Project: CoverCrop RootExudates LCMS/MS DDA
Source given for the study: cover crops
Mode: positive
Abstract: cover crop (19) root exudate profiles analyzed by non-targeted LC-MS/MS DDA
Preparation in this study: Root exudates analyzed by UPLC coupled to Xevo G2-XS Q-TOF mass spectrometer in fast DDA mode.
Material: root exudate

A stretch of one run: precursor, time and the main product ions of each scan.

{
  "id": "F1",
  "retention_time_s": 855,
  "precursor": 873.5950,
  "ms2": [[137.134,67],[237.072,63],[451.210,100],[565.424,73],[573.498,63],[615.415,93],[658.073,80],[789.474,60],[845.615,60]]
}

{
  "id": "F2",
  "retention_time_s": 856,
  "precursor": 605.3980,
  "ms2": [[225.270,44],[251.205,100],[271.053,49],[351.110,56],[357.137,44],[506.502,68],[588.276,44]]
}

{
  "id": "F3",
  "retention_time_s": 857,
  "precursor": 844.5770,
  "ms2": [[175.128,1],[269.239,1],[430.365,1],[447.335,1],[544.931,1],[567.446,1],[593.385,1],[670.493,1],[673.274,1],[759.341,1],[844.582,100]]
}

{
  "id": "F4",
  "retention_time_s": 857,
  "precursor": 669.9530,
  "ms2": [[216.149,31],[289.206,31],[331.209,44],[347.243,58],[357.235,31],[405.290,44],[447.214,47],[496.328,34],[612.912,34],[624.566,100],[629.372,46],[644.400,36],[661.457,36]]
}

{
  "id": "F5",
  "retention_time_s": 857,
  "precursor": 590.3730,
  "ms2": [[129.056,77],[147.074,77],[260.176,77],[293.182,100],[343.058,92],[394.274,77],[421.925,88],[490.221,100],[505.340,69],[517.300,92],[532.414,88],[572.462,88]]
}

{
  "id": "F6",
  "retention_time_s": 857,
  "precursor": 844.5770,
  "ms2": [[280.227,1],[369.199,1],[396.140,1],[549.563,2],[562.337,1],[565.315,1],[622.687,2],[656.651,1],[668.980,1],[698.476,1],[714.425,1],[844.578,100]]
}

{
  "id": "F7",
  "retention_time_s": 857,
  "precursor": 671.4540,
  "ms2": [[99.082,50],[221.133,48],[357.149,43],[371.254,72],[408.267,76],[447.376,46],[448.309,61],[459.277,41],[470.165,70],[629.374,43],[643.321,100],[653.521,46],[653.586,39],[654.587,39]]
}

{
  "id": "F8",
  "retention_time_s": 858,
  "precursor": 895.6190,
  "ms2": [[155.100,7],[348.146,8],[371.239,9],[589.615,31],[787.299,7],[812.338,7],[854.641,9],[895.615,100]]
}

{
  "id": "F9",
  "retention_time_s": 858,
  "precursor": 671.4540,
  "ms2": [[155.087,69],[374.309,83],[438.794,97],[441.327,69],[445.306,66],[447.285,66],[474.329,86],[495.827,69],[583.914,100],[622.424,66],[632.996,62],[635.544,66],[642.502,100]]
}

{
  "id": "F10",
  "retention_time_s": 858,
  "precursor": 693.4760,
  "ms2": [[135.118,5],[247.235,5],[275.203,5],[327.253,17],[395.269,5],[459.338,5],[477.827,5],[522.409,6],[527.399,5],[549.384,17],[596.433,5],[604.354,13],[611.440,6],[619.421,4],[675.929,5],[684.140,6],[693.472,100]]
}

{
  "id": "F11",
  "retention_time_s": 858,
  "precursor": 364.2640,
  "ms2": [[89.059,60],[95.089,93],[119.015,77],[152.085,31],[178.104,39],[195.064,28],[207.100,34],[225.080,53],[277.117,29],[292.221,28],[305.175,31],[324.978,31],[346.207,73],[347.185,49],[364.261,100]]
}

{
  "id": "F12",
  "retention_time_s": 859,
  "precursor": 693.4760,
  "ms2": [[133.059,5],[134.096,5],[175.129,6],[192.108,8],[308.166,5],[323.256,5],[327.267,9],[519.223,5],[519.424,8],[549.375,6],[551.378,6],[605.732,11],[633.487,5],[652.962,5],[676.575,15],[693.476,100]]
}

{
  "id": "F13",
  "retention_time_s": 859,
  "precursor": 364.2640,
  "ms2": [[79.058,100],[80.952,40],[111.120,71],[133.055,40],[137.034,40],[169.143,58],[193.106,84],[219.105,44],[221.125,40],[231.163,58],[277.130,42],[277.144,42],[287.082,42],[320.114,49],[324.983,49],[336.258,42],[346.172,40],[347.183,40],[364.264,73]]
}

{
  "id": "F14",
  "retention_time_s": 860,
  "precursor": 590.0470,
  "ms2": [[134.107,51],[261.102,49],[393.206,64],[423.442,100],[433.966,46],[463.937,49],[477.324,51],[478.405,49],[516.290,46],[548.957,72],[573.495,56],[580.130,72]]
}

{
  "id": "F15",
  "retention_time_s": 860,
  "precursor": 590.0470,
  "ms2": [[192.945,27],[281.076,28],[321.280,30],[377.215,61],[387.310,37],[410.757,30],[421.117,42],[428.301,31],[546.174,30],[564.913,100]]
}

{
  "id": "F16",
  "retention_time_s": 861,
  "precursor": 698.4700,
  "ms2": [[173.159,9],[263.189,10],[333.286,17],[381.258,11],[489.337,9],[519.347,11],[541.098,10],[614.356,10],[655.275,10],[680.597,9],[689.701,14],[698.471,100]]
}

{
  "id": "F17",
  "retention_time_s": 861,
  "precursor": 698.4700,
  "ms2": [[100.112,43],[233.197,90],[263.120,45],[374.230,57],[375.357,50],[408.761,57],[432.215,76],[435.238,52],[435.367,50],[445.283,100],[466.271,62],[506.334,43],[529.232,50]]
}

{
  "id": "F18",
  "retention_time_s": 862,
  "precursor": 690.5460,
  "ms2": [[131.029,15],[138.093,9],[287.165,9],[320.226,13],[325.280,10],[331.216,14],[373.273,14],[387.229,9],[407.230,8],[432.254,9],[447.299,18],[540.091,8],[560.455,9],[650.438,9],[690.543,100]]
}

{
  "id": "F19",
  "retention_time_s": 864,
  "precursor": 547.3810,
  "ms2": [[199.033,3],[224.992,3],[305.142,100],[306.142,17],[435.399,2],[461.291,3],[485.448,2],[501.292,2],[547.384,12]]
}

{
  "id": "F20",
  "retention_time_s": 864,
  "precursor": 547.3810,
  "ms2": [[189.088,6],[193.015,20],[299.357,8],[305.139,100],[305.151,31],[306.137,18],[306.154,10],[326.865,5],[346.166,6],[375.220,7],[437.323,7],[449.395,6],[465.211,7]]
}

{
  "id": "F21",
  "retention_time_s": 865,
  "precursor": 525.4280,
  "ms2": [[83.097,53],[89.062,100],[95.086,24],[133.082,17],[177.110,24],[190.914,25],[323.142,17],[325.132,20],[327.191,18],[459.463,17],[507.347,76],[509.851,22]]
}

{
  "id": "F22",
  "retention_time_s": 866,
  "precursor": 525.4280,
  "ms2": [[89.063,72],[124.084,80],[133.088,84],[177.114,88],[181.075,76],[206.131,80],[209.054,96],[239.156,76],[259.093,96],[283.170,72],[327.210,80],[371.223,72],[443.128,100]]
}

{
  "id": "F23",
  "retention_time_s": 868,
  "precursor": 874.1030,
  "ms2": [[186.122,1],[212.122,1],[351.217,1],[353.238,1],[362.271,1],[460.794,1],[528.674,1],[586.922,1],[603.361,1],[676.535,1],[681.946,1],[691.488,1],[833.048,2],[874.103,100]]
}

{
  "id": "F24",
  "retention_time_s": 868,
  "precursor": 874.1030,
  "ms2": [[261.247,1],[573.314,1],[605.552,1],[644.097,1],[703.556,1],[720.855,1],[818.094,1],[819.460,1],[855.614,1],[874.104,100]]
}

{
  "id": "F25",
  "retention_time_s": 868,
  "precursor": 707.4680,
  "ms2": [[95.086,34],[105.066,38],[116.116,36],[173.155,36],[231.209,48],[301.170,38],[452.324,33],[519.351,55],[551.334,36],[607.401,91],[608.397,31],[617.991,36],[663.461,41],[664.342,31],[664.450,100],[666.464,50],[680.146,43]]
}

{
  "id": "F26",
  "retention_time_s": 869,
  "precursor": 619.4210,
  "ms2": [[81.064,67],[199.171,81],[199.180,51],[307.211,51],[321.071,100],[332.154,47],[536.976,42],[579.446,42],[607.798,42]]
}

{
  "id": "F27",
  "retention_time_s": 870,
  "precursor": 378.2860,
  "ms2": [[158.003,80],[159.115,80],[254.103,80],[279.103,76],[279.128,80],[291.187,76],[305.198,76],[321.171,80],[335.172,88],[337.102,76],[337.175,100],[342.208,76]]
}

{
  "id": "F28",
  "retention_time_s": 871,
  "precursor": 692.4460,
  "ms2": [[115.116,94],[315.138,67],[402.933,56],[456.305,64],[521.332,56],[531.432,53],[551.203,100],[630.455,50],[636.121,69],[647.511,67]]
}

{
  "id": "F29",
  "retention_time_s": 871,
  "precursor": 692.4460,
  "ms2": [[71.083,46],[95.062,39],[245.095,39],[263.137,43],[329.059,67],[376.202,85],[421.298,46],[424.278,39],[602.539,65],[616.460,76],[626.294,100],[657.078,43],[664.100,54],[675.605,39]]
}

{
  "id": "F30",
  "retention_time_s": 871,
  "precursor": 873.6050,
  "ms2": [[215.139,2],[445.116,2],[450.046,1],[523.154,2],[549.483,1],[580.039,1],[624.508,1],[628.117,2],[635.481,2],[647.467,1],[673.936,3],[698.570,2],[756.372,2],[867.580,1],[873.599,100]]
}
